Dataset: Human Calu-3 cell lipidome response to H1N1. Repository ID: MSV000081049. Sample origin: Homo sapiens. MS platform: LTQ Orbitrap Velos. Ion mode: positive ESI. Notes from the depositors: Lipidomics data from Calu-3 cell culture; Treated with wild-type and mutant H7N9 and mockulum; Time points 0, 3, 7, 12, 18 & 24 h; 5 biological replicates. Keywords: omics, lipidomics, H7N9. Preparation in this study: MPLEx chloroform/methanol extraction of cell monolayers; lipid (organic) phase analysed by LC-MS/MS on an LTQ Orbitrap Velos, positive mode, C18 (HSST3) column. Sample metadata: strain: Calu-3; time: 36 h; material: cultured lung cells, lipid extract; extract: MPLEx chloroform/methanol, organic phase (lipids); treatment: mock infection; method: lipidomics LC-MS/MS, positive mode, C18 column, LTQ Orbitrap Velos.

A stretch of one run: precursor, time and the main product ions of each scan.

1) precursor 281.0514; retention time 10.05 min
105.0165: 10%
135.1141: 5%
155.1327: 4%
163.1385: 3%
165.2119: 7%
183.2082: 4%
189.0513: 6%
195.1649: 3%
207.0205: 6%
211.0105: 10%
221.2813: 16%
224.9078: 3%
236.7656: 4%
239.0868: 11%
245.1000: 19%
253.1380: 8%
261.1017: 6%
263.1551: 100%
265.0774: 4%
266.1971: 6%

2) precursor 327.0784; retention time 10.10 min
105.0835: 10%
174.9525: 5%
180.9119: 2%
205.2032: 4%
207.0457: 41%
221.1140: 2%
223.0683: 8%
231.0101: 5%
235.1584: 3%
239.2457: 3%
249.2725: 9%
250.9710: 50%
253.1993: 18%
265.1674: 2%
267.0955: 4%
268.1477: 4%
281.1534: 3%
283.1373: 3%
294.2989: 3%
299.2155: 6%
309.0952: 23%
327.0816: 100%

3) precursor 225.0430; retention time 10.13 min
105.0615: 52%
109.0986: 4%
137.1283: 6%
151.1270: 6%
169.1397: 4%
179.1459: 19%
189.1987: 4%
197.0342: 7%
207.1611: 49%
208.0728: 5%
209.0020: 100%
209.9395: 4%
211.0953: 4%

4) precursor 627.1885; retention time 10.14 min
117.0099: 22%
147.1168: 12%
161.0360: 18%
165.0309: 50%
175.0153: 8%
179.0467: 15%
181.0259: 99%
227.0466: 19%
257.0554: 7%
259.0130: 12%
275.0080: 19%
283.1092: 12%
313.1198: 47%
337.0226: 8%
351.0390: 20%
369.1822: 100%
393.0859: 12%
407.1015: 56%
449.1511: 7%
463.1638: 49%
489.3177: 7%
571.1262: 9%

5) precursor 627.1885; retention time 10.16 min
297.0354: 4%
313.1376: 5%
327.0296: 5%
341.3601: 6%
369.1800: 56%
383.1228: 5%
393.0598: 3%
407.0618: 12%
449.1059: 8%
463.1482: 60%
515.1434: 4%
571.0893: 100%
595.1651: 21%
597.1735: 4%
609.1937: 5%

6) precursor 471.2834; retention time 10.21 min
107.0890: 6%
115.0757: 27%
299.1435: 45%
317.1535: 100%
371.1642: 21%
373.1798: 12%
420.0585: 6%

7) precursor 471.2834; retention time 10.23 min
271.2194: 8%
299.1385: 8%
317.1222: 11%
357.2538: 52%
363.1544: 6%
371.7682: 6%
373.1608: 50%
385.0171: 10%
386.1324: 7%
387.0383: 8%
408.0440: 9%
411.1443: 23%
413.0629: 36%
415.0920: 11%
426.7627: 19%
427.4944: 6%
430.0042: 8%
440.4449: 10%
453.1451: 100%
454.3726: 40%
461.9950: 8%
462.8747: 22%

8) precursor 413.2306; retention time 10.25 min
129.0540: 19%
184.9959: 34%
216.9627: 9%
255.1732: 18%
267.0861: 12%
269.2711: 35%
301.1961: 59%
313.1051: 80%
328.1281: 14%
331.2332: 11%
351.3943: 15%
353.1066: 54%
357.1707: 10%
367.2380: 17%
369.0677: 14%
369.9777: 11%
376.4467: 11%
381.1846: 86%
383.0169: 10%
395.0779: 100%
396.0008: 18%
404.3056: 20%

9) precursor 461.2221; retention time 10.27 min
325.3245: 3%
349.1185: 7%
353.1533: 70%
354.2726: 9%
405.1443: 100%
406.2546: 5%
443.2778: 10%

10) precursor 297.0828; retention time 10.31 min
219.1733: 5%
251.1948: 8%
279.2040: 100%
281.0114: 92%

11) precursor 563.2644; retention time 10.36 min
339.2021: 71%
369.2517: 12%
416.1724: 25%
458.3625: 10%
461.2650: 14%
463.1582: 11%
475.2173: 20%
489.5038: 11%
500.6110: 17%
503.1205: 41%
504.0699: 31%
505.0650: 17%
507.2271: 100%
519.1164: 22%
520.1808: 17%
527.4149: 11%
536.2785: 12%
541.2608: 14%
545.2390: 91%
546.1490: 61%
553.6783: 13%
554.4534: 14%

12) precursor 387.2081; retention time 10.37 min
166.0614: 3%
168.0530: 8%
175.0155: 12%
231.0785: 7%
275.0675: 9%
331.1304: 100%

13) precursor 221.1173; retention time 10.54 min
85.0786: 9%
143.0341: 12%
161.0785: 11%
163.0806: 5%
165.0190: 100%
175.0421: 36%
179.2066: 13%
179.8651: 3%
193.1400: 6%
203.0816: 96%
204.0534: 4%

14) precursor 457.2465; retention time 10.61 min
285.0159: 8%
303.0907: 8%
312.9263: 8%
328.0463: 8%
337.1486: 27%
355.2697: 11%
358.3364: 13%
359.2764: 12%
369.2728: 25%
373.1335: 11%
383.1288: 8%
387.0856: 9%
397.2019: 53%
399.0902: 60%
401.3052: 20%
411.2635: 8%
412.8637: 21%
414.1545: 9%
421.4574: 20%
425.2850: 19%
439.2142: 100%
440.3264: 30%

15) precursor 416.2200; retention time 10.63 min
264.0824: 3%
279.0823: 4%
280.0941: 4%
297.3468: 4%
313.1413: 3%
327.1494: 5%
328.1155: 5%
342.2094: 3%
343.1597: 3%
356.2207: 4%
358.2064: 4%
359.4369: 5%
360.2203: 5%
371.3069: 7%
372.1245: 7%
374.1336: 5%
375.1879: 12%
393.2018: 5%
398.3967: 21%
399.2301: 100%

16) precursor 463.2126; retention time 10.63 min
128.9535: 4%
275.0078: 24%
351.0390: 21%
354.1903: 4%
355.1927: 10%
407.1014: 100%
407.1624: 6%

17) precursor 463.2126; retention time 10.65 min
355.3028: 4%
405.2076: 4%
406.2136: 3%
407.1146: 100%
408.0183: 4%
445.2544: 7%
446.1361: 8%
454.8752: 17%

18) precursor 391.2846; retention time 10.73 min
113.0780: 28%
148.9863: 84%
166.9577: 20%
261.0471: 27%
279.0933: 100%
373.2614: 12%

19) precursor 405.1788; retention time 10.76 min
175.0154: 8%
293.0337: 25%
349.0963: 100%

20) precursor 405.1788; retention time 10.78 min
349.0654: 100%
387.3555: 4%

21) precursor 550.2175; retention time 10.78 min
147.0653: 4%
149.0447: 41%
167.0552: 9%
184.0729: 4%
207.0316: 5%
221.0841: 100%
225.0424: 45%
239.0947: 41%
281.0505: 23%
295.1035: 21%
299.0614: 27%
313.1151: 3%
355.0678: 7%
369.1214: 12%
393.0863: 8%
449.1479: 12%

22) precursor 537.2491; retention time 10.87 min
147.0804: 25%
149.0452: 12%
155.0107: 10%
171.1754: 3%
181.0258: 8%
250.8115: 4%
256.8842: 3%
262.7273: 3%
281.0500: 11%
282.0507: 15%
299.0600: 14%
300.0619: 14%
313.2730: 13%
345.9735: 4%
363.7074: 3%
369.1820: 100%
403.1454: 9%
416.0408: 10%
447.1707: 15%
493.9566: 4%
523.6369: 4%

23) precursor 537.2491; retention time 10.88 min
313.2628: 10%
403.1720: 8%
479.1551: 100%
504.2344: 4%
519.4141: 4%
520.1721: 14%

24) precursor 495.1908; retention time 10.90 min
369.1815: 15%
439.1283: 100%

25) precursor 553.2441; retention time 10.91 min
221.0852: 3%
446.1891: 4%
479.3433: 4%
480.3208: 7%
495.1887: 100%
534.5087: 6%
535.4421: 17%
536.2115: 26%

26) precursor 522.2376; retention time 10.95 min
337.2614: 100%
417.1753: 3%
449.1301: 63%
466.2093: 5%
504.3025: 75%
505.2135: 30%

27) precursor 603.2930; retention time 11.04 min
189.1738: 4%
203.1095: 4%
259.2165: 5%
261.0525: 3%
269.2090: 76%
287.2105: 59%
317.0136: 22%
335.0515: 11%
343.2740: 5%
361.2658: 100%
415.1600: 3%
441.3266: 12%
449.3388: 4%
545.3616: 16%
585.3169: 48%

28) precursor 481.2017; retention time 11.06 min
369.1795: 20%
370.1846: 17%
371.1632: 100%
393.1379: 3%
424.1791: 7%
425.1209: 41%
448.1950: 10%
449.1725: 31%

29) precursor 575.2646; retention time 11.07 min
350.3325: 8%
351.3127: 9%
369.3358: 6%
417.3154: 7%
479.2108: 41%
514.3586: 7%
515.3432: 17%
516.1739: 10%
517.3018: 30%
518.1800: 8%
519.3364: 18%
521.3069: 7%
530.4021: 7%
531.2749: 13%
539.6324: 8%
540.3755: 7%
545.2480: 11%
547.1869: 23%
556.7717: 30%
557.4558: 100%
558.4060: 33%
566.4438: 15%

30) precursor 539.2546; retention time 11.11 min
283.0857: 9%
314.2942: 3%
315.3193: 4%
385.2924: 10%
392.0017: 3%
400.9729: 3%
433.1169: 5%
454.1332: 7%
478.5809: 5%
480.3377: 23%
481.2699: 100%
483.3560: 3%
495.2781: 6%
506.1238: 17%
509.4091: 5%
520.5225: 6%
521.3062: 30%
522.1990: 50%
530.3270: 5%

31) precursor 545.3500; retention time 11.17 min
207.8369: 18%
209.0148: 6%
415.0500: 6%
429.1493: 6%
439.3222: 14%
440.2806: 14%
447.2103: 17%
457.3240: 25%
458.2694: 14%
463.0505: 7%
483.1018: 11%
485.1787: 29%
487.1264: 8%
489.2105: 8%
499.3441: 7%
501.4612: 11%
509.0326: 10%
514.3371: 11%
515.3414: 10%
526.4498: 29%
527.3193: 100%
528.3787: 20%

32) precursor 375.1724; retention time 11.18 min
263.0467: 48%
319.1092: 100%
375.1718: 56%

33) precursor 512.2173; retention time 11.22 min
194.9519: 7%
364.9341: 3%
400.0695: 5%
425.0635: 5%
439.5193: 4%
449.0286: 6%
451.9260: 14%
455.1468: 12%
456.1531: 42%
466.4220: 5%
467.2743: 21%
469.2029: 3%
473.7596: 4%
480.2476: 3%
494.0190: 24%
495.3436: 100%
503.0633: 6%
503.9969: 5%

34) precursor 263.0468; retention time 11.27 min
135.1317: 7%
151.1297: 3%
159.2007: 5%
164.0050: 4%
165.1444: 10%
174.0816: 6%
183.0197: 3%
189.0527: 7%
193.1021: 7%
203.0941: 10%
216.9911: 3%
219.1680: 4%
219.9630: 3%
230.8380: 3%
245.1600: 100%
246.1321: 3%

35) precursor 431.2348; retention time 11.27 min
98.9842: 100%
208.9528: 35%
210.9497: 17%
319.1089: 24%
320.9195: 6%
375.1715: 78%

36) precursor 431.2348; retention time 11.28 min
208.8485: 5%
318.8567: 21%
320.8549: 46%
375.1304: 100%

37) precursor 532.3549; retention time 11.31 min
319.1092: 14%
375.1718: 100%
431.2343: 25%
487.2966: 3%

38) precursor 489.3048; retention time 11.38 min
319.1088: 4%
320.1122: 13%
321.1153: 13%
375.1733: 8%
376.1752: 57%
377.1778: 100%
432.2376: 5%
433.2402: 17%

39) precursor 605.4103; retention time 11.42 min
149.1153: 5%
177.1144: 6%
247.3067: 20%
249.2658: 6%
265.2111: 100%
266.2826: 8%
267.2261: 47%
271.2213: 12%
289.3357: 13%
320.3096: 6%
321.2023: 16%
363.3767: 27%
443.3427: 10%
503.6146: 7%
529.1909: 10%
531.6348: 16%
545.2717: 11%
546.3934: 12%
547.4551: 21%
549.3132: 29%
562.4661: 7%
587.4011: 48%

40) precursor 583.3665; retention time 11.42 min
97.0761: 17%
105.0658: 4%
106.8862: 5%
162.0199: 3%
219.1742: 4%
227.2139: 3%
370.3076: 3%
431.2168: 6%
445.2922: 19%
497.2091: 3%
501.1755: 9%
525.2519: 100%
543.2545: 18%
561.2678: 4%

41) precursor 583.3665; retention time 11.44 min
340.4139: 3%
341.3044: 3%
445.2789: 12%
454.1866: 4%
481.3851: 4%
493.3132: 3%
495.2573: 9%
496.3682: 6%
501.2083: 8%
523.2890: 9%
525.2379: 100%
527.2265: 5%
539.2149: 4%
553.2694: 3%
556.8205: 4%
565.3071: 24%
566.2911: 5%

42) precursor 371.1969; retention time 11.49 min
92.1266: 21%
128.9183: 42%
157.0995: 21%
181.9630: 100%
182.9429: 49%
283.0755: 29%
315.1202: 97%
343.1850: 12%
366.6560: 21%

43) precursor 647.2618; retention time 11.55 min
227.2401: 24%
308.1109: 12%
322.3495: 11%
327.1813: 20%
335.1468: 46%
441.2260: 21%
467.3108: 48%
475.3097: 11%
526.9535: 22%
531.3773: 31%
547.2552: 67%
549.4229: 21%
561.2298: 10%
587.4523: 15%
588.4066: 21%
591.4897: 20%
603.2109: 20%
629.5880: 100%
630.5884: 19%
633.0958: 16%
633.7706: 18%
638.0449: 25%

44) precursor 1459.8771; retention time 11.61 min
313.9202: 9%
387.8922: 7%
596.7628: 23%
807.7217: 13%
851.4396: 8%
933.1244: 59%
1115.6477: 100%
1117.5647: 37%
1297.0055: 30%
1312.4012: 47%
1316.1873: 9%
1324.4915: 30%
1353.4985: 37%
1391.7479: 36%
1399.7445: 41%
1414.3271: 37%
1430.2570: 23%
1453.8997: 46%
1456.4412: 12%

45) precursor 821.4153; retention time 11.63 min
539.3901: 6%
541.2112: 7%
543.5121: 10%
636.6066: 18%
651.1680: 5%
665.4161: 11%
667.0989: 5%
688.9867: 8%
707.2744: 32%
707.9988: 18%
721.4043: 27%
723.7269: 22%
724.4858: 6%
735.2195: 6%
761.5818: 10%
765.3849: 100%
775.2587: 9%
777.4995: 63%
778.3721: 18%
783.2350: 9%
803.3770: 28%
804.3970: 7%

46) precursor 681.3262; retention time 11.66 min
195.0413: 100%
341.4222: 6%
396.1985: 15%
506.1450: 18%
531.8632: 7%
559.1232: 10%
607.3067: 42%
608.3408: 39%
621.3623: 16%
625.5148: 13%
638.2045: 8%
653.7798: 7%
663.3721: 32%
665.1517: 4%
666.4689: 30%
669.2649: 21%

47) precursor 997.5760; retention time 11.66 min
92.0917: 3%
138.8168: 4%
237.2258: 4%
310.3739: 4%
329.0235: 4%
375.1594: 6%
509.2797: 56%
510.2824: 100%
511.2861: 54%
528.5071: 3%
542.8420: 3%
556.8962: 3%
577.1162: 4%
627.3403: 3%
656.0979: 4%
656.2562: 3%
754.3477: 4%
769.5555: 4%
877.5237: 4%
941.4900: 24%
959.5150: 25%
997.5635: 29%

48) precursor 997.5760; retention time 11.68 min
509.3898: 20%
510.3250: 50%
511.2839: 34%
884.5795: 5%
885.4912: 4%
936.0554: 6%
940.4215: 69%
941.5582: 100%
942.5790: 14%
946.2483: 3%
953.2843: 4%
961.0670: 4%
982.1384: 3%
987.5085: 3%

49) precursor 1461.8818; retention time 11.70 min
372.3336: 31%
531.3717: 47%
863.5380: 33%
919.6576: 67%
974.3773: 91%
975.0654: 90%
1013.2523: 69%
1124.3840: 35%
1129.8082: 72%
1133.6396: 49%
1229.1815: 53%
1269.6859: 30%
1327.1476: 69%
1327.8000: 37%
1404.5488: 40%
1405.5034: 47%
1418.2725: 78%
1420.8549: 44%
1427.4906: 62%
1435.4932: 60%
1443.5597: 100%
1455.2594: 79%

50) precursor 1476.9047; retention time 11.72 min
327.8353: 41%
602.6895: 35%
625.5574: 44%
990.6823: 100%
1136.9877: 87%
1146.3038: 29%
1148.6367: 60%
1151.6349: 45%
1189.7863: 72%
1192.8516: 55%
1285.9451: 70%
1325.7667: 62%
1346.8577: 28%
1390.7218: 41%
1402.4645: 56%
1403.6292: 35%
1413.4713: 37%
1416.5541: 45%
1419.4348: 47%
1441.8585: 82%
1445.7979: 59%
1454.7402: 94%

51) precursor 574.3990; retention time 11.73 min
319.0738: 4%
378.2749: 3%
385.3032: 5%
387.3592: 7%
388.2666: 3%
389.3446: 18%
427.2913: 28%
431.4305: 13%
473.3318: 4%
487.3556: 100%
515.3721: 4%
516.3663: 5%
518.2048: 10%
524.1219: 5%
530.2761: 5%
538.4608: 10%
539.4762: 7%
542.6342: 6%
556.3792: 35%
557.3802: 36%
562.7447: 6%
565.4623: 5%

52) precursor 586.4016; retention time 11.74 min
431.2191: 6%
440.2640: 3%
487.3098: 33%
488.3617: 22%
504.3511: 4%
525.3474: 28%
526.2833: 100%
527.3315: 14%
528.3430: 11%
530.2988: 12%
531.1522: 10%
543.2575: 4%
544.5661: 9%
545.3179: 29%
550.2990: 7%
563.3193: 6%
565.2819: 3%
568.4799: 29%
569.5069: 40%

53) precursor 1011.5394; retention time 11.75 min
95.9650: 1%
100.0267: 1%
106.8887: 1%
106.9454: 1%
125.1283: 1%
140.8878: 1%
152.8828: 1%
152.8961: 1%
162.8383: 1%
232.7809: 1%
375.1587: 1%
431.2204: 1%
487.8769: 1%
527.0289: 1%
763.9514: 1%
911.8710: 1%
928.7147: 1%
955.4648: 12%
956.4706: 6%
1011.5331: 100%

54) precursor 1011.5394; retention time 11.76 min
899.4720: 5%
955.4812: 100%
956.5405: 46%

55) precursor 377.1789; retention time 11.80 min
263.0467: 6%
264.0501: 25%
265.0524: 32%
319.1078: 4%
320.1126: 34%
321.1153: 100%
377.1780: 75%

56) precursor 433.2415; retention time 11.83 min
98.9842: 100%
208.9529: 10%
210.9498: 13%
244.9972: 5%
320.1126: 7%
321.1153: 8%
376.1734: 5%
377.0903: 4%
377.1781: 16%

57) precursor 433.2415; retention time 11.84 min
320.8885: 7%
323.0893: 5%
376.1571: 31%
377.1400: 100%

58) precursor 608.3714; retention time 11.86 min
268.2834: 6%
323.1202: 10%
383.8581: 11%
421.4203: 9%
428.2820: 6%
436.2073: 7%
439.0743: 7%
489.2658: 10%
506.3104: 7%
528.5240: 9%
548.3412: 25%
549.3101: 28%
550.2424: 14%
551.1774: 54%
552.3010: 62%
553.2769: 100%
564.2051: 6%
566.3867: 10%
590.7937: 32%
591.8057: 77%
593.2330: 6%
594.1694: 8%

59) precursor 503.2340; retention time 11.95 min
217.1173: 13%
353.1478: 6%
447.1549: 100%

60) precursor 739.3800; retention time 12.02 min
233.0645: 17%
325.7584: 25%
457.2110: 25%
474.6649: 31%
505.2142: 14%
514.4426: 31%
548.5060: 15%
603.1888: 31%
653.6185: 21%
662.3198: 21%
679.0310: 18%
680.4446: 15%
691.0886: 19%
698.6493: 17%
703.5297: 19%
711.0448: 18%
721.2311: 97%
722.5167: 44%
723.1544: 16%
730.3389: 100%
731.1271: 16%
737.4260: 15%
